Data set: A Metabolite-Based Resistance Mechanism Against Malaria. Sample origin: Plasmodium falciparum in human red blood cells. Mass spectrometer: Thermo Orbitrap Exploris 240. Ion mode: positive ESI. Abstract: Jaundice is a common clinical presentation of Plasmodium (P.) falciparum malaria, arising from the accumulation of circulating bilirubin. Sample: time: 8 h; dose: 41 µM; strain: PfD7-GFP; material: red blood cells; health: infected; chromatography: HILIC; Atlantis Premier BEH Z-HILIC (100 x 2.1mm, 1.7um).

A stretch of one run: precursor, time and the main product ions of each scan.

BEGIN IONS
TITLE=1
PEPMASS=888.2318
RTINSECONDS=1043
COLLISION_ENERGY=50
100.9307 31
110.0715 100
120.0799 51
129.1028 42
413.1150 29
672.5139 32
END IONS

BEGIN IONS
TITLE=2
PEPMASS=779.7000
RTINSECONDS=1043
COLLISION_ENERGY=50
694.8027 100
END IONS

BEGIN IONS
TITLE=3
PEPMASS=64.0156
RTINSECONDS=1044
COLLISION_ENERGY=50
55.6575 94
57.5313 100
END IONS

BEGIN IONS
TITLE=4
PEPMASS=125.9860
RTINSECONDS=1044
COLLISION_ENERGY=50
42.9427 55
84.9597 74
108.0446 100
END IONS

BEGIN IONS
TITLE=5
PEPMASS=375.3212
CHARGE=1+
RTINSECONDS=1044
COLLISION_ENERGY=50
50.9106 100
63.0354 93
70.9826 98
89.8347 96
103.6857 94
128.5060 92
192.3287 94
END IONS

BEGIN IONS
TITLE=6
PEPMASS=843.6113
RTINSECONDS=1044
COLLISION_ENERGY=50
409.7776 87
731.3797 100
END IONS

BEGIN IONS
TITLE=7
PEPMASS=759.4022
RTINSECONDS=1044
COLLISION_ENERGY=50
469.0567 57
751.5458 100
END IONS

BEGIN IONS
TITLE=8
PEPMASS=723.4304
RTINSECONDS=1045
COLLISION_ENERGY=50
721.1428 100
END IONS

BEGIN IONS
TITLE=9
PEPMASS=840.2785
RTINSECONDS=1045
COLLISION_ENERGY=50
110.0713 100
120.0812 30
129.1031 23
151.8469 15
END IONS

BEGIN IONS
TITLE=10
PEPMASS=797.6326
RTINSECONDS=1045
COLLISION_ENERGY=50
553.3097 95
554.3057 100
654.3630 86
735.9419 82
END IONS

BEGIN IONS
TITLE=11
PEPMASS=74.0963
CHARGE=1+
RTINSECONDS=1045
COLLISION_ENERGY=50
46.0651 10
74.0964 100
END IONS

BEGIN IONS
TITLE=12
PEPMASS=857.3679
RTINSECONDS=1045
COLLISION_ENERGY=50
1142.1528 100
2222.0430 93
3519.2009 80
END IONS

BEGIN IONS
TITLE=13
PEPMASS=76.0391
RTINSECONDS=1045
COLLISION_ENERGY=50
58.2043 58
76.0395 100
END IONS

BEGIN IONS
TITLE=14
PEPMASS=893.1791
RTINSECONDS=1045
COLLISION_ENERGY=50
526.2917 83
654.3583 100
683.6227 93
END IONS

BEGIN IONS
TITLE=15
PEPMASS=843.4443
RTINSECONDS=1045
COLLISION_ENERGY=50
967.6236 98
5972.6680 100
END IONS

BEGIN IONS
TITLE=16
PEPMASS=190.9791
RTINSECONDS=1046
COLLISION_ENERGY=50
47.5973 27
49.9839 26
50.3181 26
105.9631 100
126.9055 25
143.5641 25
END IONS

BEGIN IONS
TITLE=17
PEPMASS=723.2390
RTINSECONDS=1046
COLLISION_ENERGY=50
84.0808 61
86.0962 46
110.0714 100
399.6849 23
END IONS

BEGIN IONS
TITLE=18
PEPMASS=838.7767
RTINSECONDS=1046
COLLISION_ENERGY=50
110.0715 100
123.7748 34
124.5626 36
228.4334 44
473.7338 40
END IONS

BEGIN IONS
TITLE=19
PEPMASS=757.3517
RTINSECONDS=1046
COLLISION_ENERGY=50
448.7188 100
END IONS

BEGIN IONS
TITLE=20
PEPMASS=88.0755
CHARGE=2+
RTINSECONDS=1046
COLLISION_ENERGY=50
43.0178 20
43.3064 6
44.0493 9
48.7171 7
63.3145 7
70.0650 59
71.0491 9
86.2094 7
88.0755 100
END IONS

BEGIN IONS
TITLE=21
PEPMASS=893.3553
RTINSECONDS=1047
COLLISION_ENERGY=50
1529.0728 100
2128.5046 97
3076.6626 98
END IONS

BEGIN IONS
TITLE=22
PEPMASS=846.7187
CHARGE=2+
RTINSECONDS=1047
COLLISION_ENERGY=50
228.4366 100
416.3159 84
733.2171 84
END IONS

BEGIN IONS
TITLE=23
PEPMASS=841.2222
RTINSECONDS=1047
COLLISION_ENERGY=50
405.2239 62
448.7301 63
467.1883 81
655.3639 75
749.4464 74
767.4365 100
820.4926 72
824.4326 62
END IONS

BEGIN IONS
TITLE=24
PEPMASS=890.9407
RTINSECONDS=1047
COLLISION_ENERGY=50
560.2594 41
654.3616 68
767.4468 100
887.9395 68
END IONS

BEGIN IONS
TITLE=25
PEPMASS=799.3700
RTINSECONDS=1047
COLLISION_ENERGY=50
876.0397 79
1329.6658 100
3206.8528 92
4727.5352 95
END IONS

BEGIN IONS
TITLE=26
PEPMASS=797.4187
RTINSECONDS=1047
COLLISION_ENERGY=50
797.9497 100
870.5187 70
1049.5300 84
1054.5792 100
END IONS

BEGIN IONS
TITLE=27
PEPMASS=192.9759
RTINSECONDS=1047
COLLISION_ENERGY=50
60.1420 77
66.8542 72
89.7295 75
107.9599 100
END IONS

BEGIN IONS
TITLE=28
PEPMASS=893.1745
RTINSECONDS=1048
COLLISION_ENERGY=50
460.4615 99
767.4485 100
END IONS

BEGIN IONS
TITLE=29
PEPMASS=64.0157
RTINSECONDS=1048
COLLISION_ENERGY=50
44.5811 84
46.4935 88
61.1646 100
END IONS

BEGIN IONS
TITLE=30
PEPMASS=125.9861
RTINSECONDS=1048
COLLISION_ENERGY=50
49.3054 91
63.5168 82
72.4758 90
80.0489 100
104.2482 84
END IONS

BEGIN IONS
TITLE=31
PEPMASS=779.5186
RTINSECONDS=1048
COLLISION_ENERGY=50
404.7501 76
410.9843 62
416.4371 78
426.9751 92
505.3330 69
523.7408 75
535.5216 74
535.6376 62
569.0128 89
576.5259 71
578.5056 68
619.2920 69
626.8950 83
677.4156 77
687.2535 79
689.1010 71
703.1616 76
706.1806 72
714.9126 100
767.3548 94
END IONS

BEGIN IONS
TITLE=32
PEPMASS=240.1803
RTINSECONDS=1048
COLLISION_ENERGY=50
52.9380 64
57.1274 62
57.1309 63
72.4061 56
93.5048 75
150.2016 61
151.5065 62
165.3458 57
219.4184 63
228.4244 100
END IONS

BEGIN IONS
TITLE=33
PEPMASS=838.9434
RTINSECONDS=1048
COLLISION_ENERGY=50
105.8713 50
110.0710 100
120.0801 57
END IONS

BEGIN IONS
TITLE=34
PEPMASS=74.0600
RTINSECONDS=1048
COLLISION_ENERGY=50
46.0651 100
END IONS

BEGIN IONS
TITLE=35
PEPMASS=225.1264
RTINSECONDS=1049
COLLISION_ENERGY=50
58.0652 100
75.9281 69
176.8803 66
225.1288 85
END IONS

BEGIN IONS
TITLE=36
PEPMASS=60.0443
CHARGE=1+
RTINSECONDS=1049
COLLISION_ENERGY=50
42.0338 2
43.0178 38
60.0443 100
END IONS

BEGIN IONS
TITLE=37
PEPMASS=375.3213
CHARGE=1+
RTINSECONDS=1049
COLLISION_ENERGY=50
57.4126 85
96.0646 88
117.9372 83
151.6339 100
153.2087 88
224.7677 85
END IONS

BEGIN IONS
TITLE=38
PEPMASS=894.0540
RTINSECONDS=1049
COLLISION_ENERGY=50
463.6654 73
833.1816 100
END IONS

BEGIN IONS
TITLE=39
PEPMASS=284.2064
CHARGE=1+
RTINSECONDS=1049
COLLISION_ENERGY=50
56.4729 87
57.9726 96
155.6923 100
END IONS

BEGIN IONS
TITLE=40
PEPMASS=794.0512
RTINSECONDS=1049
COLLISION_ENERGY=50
97.1968 79
123.8173 82
162.0431 100
177.3047 80
385.3058 89
END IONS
